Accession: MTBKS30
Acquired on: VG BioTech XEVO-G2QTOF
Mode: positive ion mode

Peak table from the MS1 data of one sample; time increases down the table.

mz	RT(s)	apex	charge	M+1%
709.197	147	3.5e2	-	-
181.050	148	4.1e2	-	-
158.081	148	8.9e2	1	8
203.139	148	9.3e2	-	-
139.039	148	4.6e2	-	-
157.049	148	5.5e2	-	-
153.055	148	4.1e2	-	-
371.095	148	7.7e2	-	-
193.070	148	6.8e2	1	7
709.219	148	3.7e2	-	-
373.117	148	5.3e2	-	-
113.963	149	3.5e2	-	-
128.951	149	7.6e2	-	-
203.137	149	4.4e2	-	-
130.966	149	1.0e3	-	-
186.956	149	4.8e2	-	-
202.952	149	3.6e2	-	-
235.139	150	4.1e2	-	-
111.019	150	4.7e2	-	-
235.143	151	6.3e2	-	-
186.952	151	5.2e2	-	-
202.953	151	3.7e2	-	-
158.002	151	5.9e2	-	-
646.240	152	3.8e2	-	-
182.984	152	4.2e2	-	-
171.993	152	3.9e2	-	-
207.048	153	7.8e2	-	-
202.952	153	4.1e2	-	-
195.066	153	9.0e2	-	-
213.076	153	5.4e2	-	-
342.215	154	7.2e2	-	-
212.069	154	4.1e2	-	-
342.210	154	8.9e2	-	-
484.205	154	4.6e2	1	34
195.063	154	1.0e3	-	-
137.059	154	5.3e2	-	-
314.182	154	3.8e2	-	-
135.101	155	8.6e2	-	-
186.958	155	6.2e2	-	-
171.992	155	3.9e2	-	-
139.039	155	5.4e2	-	-
281.101	155	4.2e2	-	-
158.001	155	5.8e2	-	-
213.077	155	3.8e2	-	-
984.362	155	5.3e2	-	-
484.210	155	4.8e2	-	-
158.003	155	6.6e2	-	-
195.066	155	5.8e2	-	-
646.255	156	4.5e2	-	-
177.055	156	5.5e2	-	-
182.985	156	4.5e2	-	-
954.344	156	3.6e2	-	-
207.066	156	3.9e2	-	-
1014.364	156	4.3e2	-	-
168.066	156	5.4e2	-	-
984.358	157	6.6e2	-	-
484.202	157	4.7e2	1	24
501.141	158	5.0e2	-	-
474.105	158	7.7e2	-	-
193.071	158	7.4e2	-	-
519.145	158	7.0e2	-	-
501.134	158	4.6e2	-	-
169.978	158	4.5e2	-	-
273.060	158	5.2e2	-	-
186.957	159	5.6e2	-	-
258.135	159	3.7e2	-	-
141.958	159	4.5e2	-	-
206.041	159	4.2e2	-	-
1417.422	159	4.1e2	-	-
747.160	159	7.0e2	-	-
137.060	159	1.0e3	-	-
706.181	159	7.9e2	-	-
736.648	159	4.5e2	-	-
735.148	159	3.6e2	-	-
805.142	160	4.1e2	-	-
736.659	160	5.4e2	2	54
224.127	160	4.9e2	-	-
691.196	160	3.8e2	-	-
1416.384	160	7.4e2	1	132
734.145	160	3.6e2	-	-
323.055	160	8.6e2	-	-
735.652	160	8.6e2	2	123
747.149	160	7.5e2	-	-
745.132	160	5.6e2	-	-
763.112	160	4.4e2	-	-
734.652	160	3.6e2	-	-
1090.244	160	6.1e2	-	-
1413.356	160	3.8e2	-	-
712.210	160	4.1e2	-	-
1415.375	161	7.6e2	-	-
243.143	161	6.3e2	-	-
724.208	161	5.4e2	-	-
342.065	161	4.0e2	-	-
223.135	161	5.4e2	-	-
734.638	161	4.0e2	-	-
736.165	161	6.7e2	-	-
1418.390	161	4.8e2	-	-
723.180	161	4.8e2	-	-
500.133	161	4.4e2	-	-
801.129	161	3.7e2	-	-
